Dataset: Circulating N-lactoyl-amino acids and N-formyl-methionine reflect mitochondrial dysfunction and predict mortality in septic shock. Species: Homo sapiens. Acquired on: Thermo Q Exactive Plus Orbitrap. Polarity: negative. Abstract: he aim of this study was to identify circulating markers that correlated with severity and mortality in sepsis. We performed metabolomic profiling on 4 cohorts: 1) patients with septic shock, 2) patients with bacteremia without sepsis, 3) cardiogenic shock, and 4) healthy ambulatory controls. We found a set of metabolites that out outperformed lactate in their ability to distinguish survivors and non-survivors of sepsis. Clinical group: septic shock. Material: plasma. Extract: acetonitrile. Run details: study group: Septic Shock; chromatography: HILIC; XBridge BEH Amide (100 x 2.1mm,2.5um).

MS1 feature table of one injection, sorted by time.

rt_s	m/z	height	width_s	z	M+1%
119	212.075	4.9e5	13	-	-
119	310.986	3.7e5	9	-	-
119	447.206	2.7e5	26	1	36
119	221.066	2.2e5	12	-	-
119	577.160	1.9e5	12	-	-
119	574.219	1.6e5	27	-	-
119	156.002	1.5e5	20	-	-
120	389.137	1.1e6	37	1	21
120	431.115	7.8e5	17	1	23
120	78.595	7.4e5	14	-	-
120	96.960	6.0e5	7	-	-
120	210.956	4.9e5	8	-	-
120	179.035	4.5e5	20	-	-
120	230.983	4.4e5	9	-	-
120	587.211	4.0e5	26	-	-
120	127.076	3.7e5	20	-	-
120	453.086	3.1e5	14	-	-
120	430.119	2.9e5	16	-	-
120	78.706	2.8e5	5	-	-
120	365.055	2.7e5	10	-	-
120	373.114	2.4e5	9	-	-
120	698.220	2.4e5	17	-	-
120	212.742	2.3e5	22	-	-
120	78.593	1.6e5	9	-	-
120	353.125	1.5e5	14	-	-
120	81.035	1.5e5	8	-	-
120	429.234	1.2e5	12	-	-
121	465.086	8.3e5	15	1	30
121	445.112	7.5e5	20	1	22
121	212.054	3.7e5	22	-	-
121	158.952	2.4e5	10	-	-
121	157.006	1.9e5	12	-	-
121	273.117	1.3e5	16	-	-
121	178.015	1.3e5	5	-	-
121	116.080	1.2e5	13	-	-
121	163.051	1.2e5	9	-	-
122	198.041	1.7e6	14	1	12
122	710.337	3.2e5	14	-	-
122	94.038	2.0e5	22	-	-
122	306.995	1.6e5	14	-	-
